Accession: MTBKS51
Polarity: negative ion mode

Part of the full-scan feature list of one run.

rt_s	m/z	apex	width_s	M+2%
226	359.013	4.9e1	3	-
226	161.051	2.6e1	4	-
227	473.124	7.2e0	3	-
228	137.012	4.2e1	11	-
228	102.950	1.9e1	4	-
228	183.023	1.1e1	7	-
228	118.997	7.1e0	6	-
229	492.110	3.5e1	8	-
229	650.105	3.1e1	2	-
230	115.925	9.6e0	4	-
230	856.162	4.6e1	6	-
230	1310.235	3.8e1	4	-
230	855.191	3.6e1	4	-
230	857.325	3.6e1	3	-
230	232.048	3.3e1	4	-
230	486.056	3.2e1	5	-
230	503.058	3.1e1	4	-
230	385.321	3.0e1	3	-
230	305.975	2.7e1	4	-
230	1650.334	2.2e1	3	-
230	113.027	2.1e1	3	-
231	427.110	6.5e1	4	-
231	1208.282	6.4e1	2	-
231	367.110	5.6e1	4	-
231	116.932	5.2e1	8	-
231	237.081	4.9e1	4	-
231	923.117	4.8e1	3	-
231	809.198	4.7e1	4	-
231	266.078	4.4e1	3	-
231	862.128	4.3e1	5	-
231	970.088	3.5e1	4	-
231	807.226	3.3e1	2	-
231	165.059	3.2e1	4	-
231	193.058	2.7e1	4	-
231	443.051	2.3e1	4	-
231	430.112	1.7e1	3	-
231	755.232	1.5e1	3	-
231	631.077	1.4e1	4	-
231	195.031	9.1e0	3	-
231	861.140	6.2e1	3	-
231	869.203	4.7e1	5	-
231	922.133	4.3e1	4	-
231	535.048	3.0e1	4	-
231	509.982	2.7e1	5	-
231	511.985	2.3e1	5	-
232	638.973	2.0e1	3	-
232	581.200	6.0e1	4	-
232	419.132	5.4e1	3	-
232	629.980	3.2e1	4	-
232	134.991	1.0e1	2	-
233	521.181	4.1e1	3	-
233	651.235	2.9e1	2	-
233	516.135	2.4e1	3	-
234	988.302	3.3e1	3	-
234	609.159	2.5e1	3	-
234	785.142	1.3e1	3	-
235	399.174	3.1e1	4	-
235	429.139	2.1e1	3	-
235	103.922	1.2e1	4	-
236	1010.074	4.7e1	2	-
236	944.171	2.4e1	3	-
236	498.093	2.3e1	4	-
236	513.071	1.5e1	4	-
236	876.179	6.3e1	3	-
236	711.111	5.3e1	4	-
236	519.041	3.3e1	3	-
236	532.994	3.0e1	3	-
236	290.992	2.8e1	3	-
236	152.900	2.6e1	4	-
236	1012.066	2.6e1	3	-
236	579.997	1.9e1	4	-
236	162.062	1.5e1	3	-
237	652.128	2.8e1	3	-
237	183.022	1.6e1	4	-
238	552.182	3.7e1	3	-
238	455.085	3.8e1	5	-
239	265.078	4.6e1	3	-
239	164.053	3.9e1	2	-
239	439.044	3.6e1	4	-
239	427.098	3.5e1	3	-
239	401.111	2.7e1	3	-
239	535.991	2.5e1	4	-
239	578.162	2.3e1	3	-
239	859.128	2.3e1	4	-
239	823.192	6.6e1	4	-
239	722.133	5.9e1	4	-
239	793.191	2.8e1	3	-
239	906.108	2.1e1	4	-
239	740.215	1.8e1	3	-
240	779.198	6.4e1	3	-
240	846.106	2.1e1	3	-
240	871.141	1.9e1	4	-
240	565.179	1.6e1	3	-
240	839.142	1.4e1	4	-
240	886.182	1.3e1	5	-
241	769.219	4.8e1	6	-
241	121.029	2.0e1	4	-
241	421.167	6.1e1	3	-
241	617.262	3.8e1	3	-
241	830.312	1.9e1	3	-
242	137.014	5.7e1	22	-
242	161.048	5.2e1	5	-
242	101.029	1.5e1	4	-
242	406.028	1.0e1	4	-
242	492.116	4.6e1	4	-
242	390.137	3.6e1	3	-
242	473.166	3.5e1	3	-
242	510.075	2.0e1	4	-
243	991.366	5.4e1	3	-
243	469.013	5.2e1	3	-
243	195.072	4.5e1	4	-
243	976.383	3.4e1	4	-
243	1007.359	1.7e1	4	-
243	823.254	7.1e0	4	-
244	879.344	4.7e1	5	-
244	447.068	3.6e1	11	-
244	115.927	7.8e0	5	-
245	482.134	1.7e1	3	-
245	103.925	1.3e1	5	-
247	102.952	2.4e1	15	-
247	134.989	1.0e1	10	-
247	146.941	1.0e1	7	-
248	748.136	4.3e1	3	-
248	152.905	8.1e0	8	-
248	115.922	8.1e0	2	-
249	146.946	1.1e1	4	-
249	827.284	2.8e1	4	-
249	650.070	1.0e1	7	-
249	976.328	8.1e0	3	-
250	1394.278	2.8e1	4	-
250	975.368	2.7e1	6	-
250	487.135	1.2e1	3	-
250	1057.317	6.1e0	3	-
250	433.209	5.2e1	5	-
250	461.146	4.5e1	4	-
250	1359.366	4.4e1	5	-
250	1360.391	3.9e1	5	-
250	353.110	3.5e1	4	-
250	674.631	2.4e1	3	-
250	1361.371	1.6e1	4	-
250	174.884	7.1e0	4	-
251	207.035	3.1e1	5	-
251	103.923	1.1e1	6	-
252	128.040	5.8e0	3	-
252	137.015	6.0e1	4	-
252	209.047	4.6e1	4	-
252	447.058	3.6e1	3	-
252	477.072	3.2e1	3	-
253	133.017	2.4e1	3	-
253	741.212	1.9e1	3	-
253	552.195	1.9e1	3	-
253	115.005	1.7e1	2	-
253	152.049	1.1e1	3	-
254	739.220	5.8e1	4	-
254	438.186	4.4e1	4	-
254	162.990	1.5e1	4	-
254	748.283	1.3e1	5	-
254	145.938	8.1e0	2	-
255	747.253	3.3e1	6	-
255	596.177	4.2e1	4	-
255	777.257	4.1e1	3	-
255	664.204	5.1e0	4	-
256	389.132	5.8e1	5	-
256	1075.391	1.8e1	4	-
256	661.144	1.7e1	4	-
256	1341.337	9.1e0	4	-
256	262.080	5.6e1	3	-
256	467.021	5.4e1	3	-
256	667.181	1.6e1	2	-
257	589.257	1.2e1	4	-
257	610.173	2.8e1	3	-
257	391.091	2.8e1	3	-
257	536.966	2.6e1	4	-
257	113.027	1.9e1	4	-
257	725.192	1.3e1	7	-
258	101.026	4.5e1	4	-
258	161.048	3.9e1	4	-
258	813.319	1.4e1	6	-
258	1249.345	5.8e1	4	-
258	116.930	4.3e1	22	-
259	431.198	3.0e1	4	-
259	663.207	2.6e1	4	-
259	602.153	1.9e1	4	-
259	183.025	1.1e1	5	-
259	657.172	2.2e1	5	-
259	445.093	1.0e1	3	-
260	145.932	9.1e0	5	-
260	492.110	9.1e0	8	-
260	518.173	3.3e1	4	-
260	117.938	6.1e0	9	-
261	460.124	1.8e1	4	-
261	676.090	1.6e1	4	-
261	755.214	3.8e1	5	-
261	186.118	2.3e1	3	-
262	431.108	2.2e1	3	-
262	959.375	1.6e1	5	-
262	178.981	1.1e1	10	-
262	145.938	6.1e0	4	-
262	532.115	5.1e0	5	-
263	591.182	1.8e1	4	-
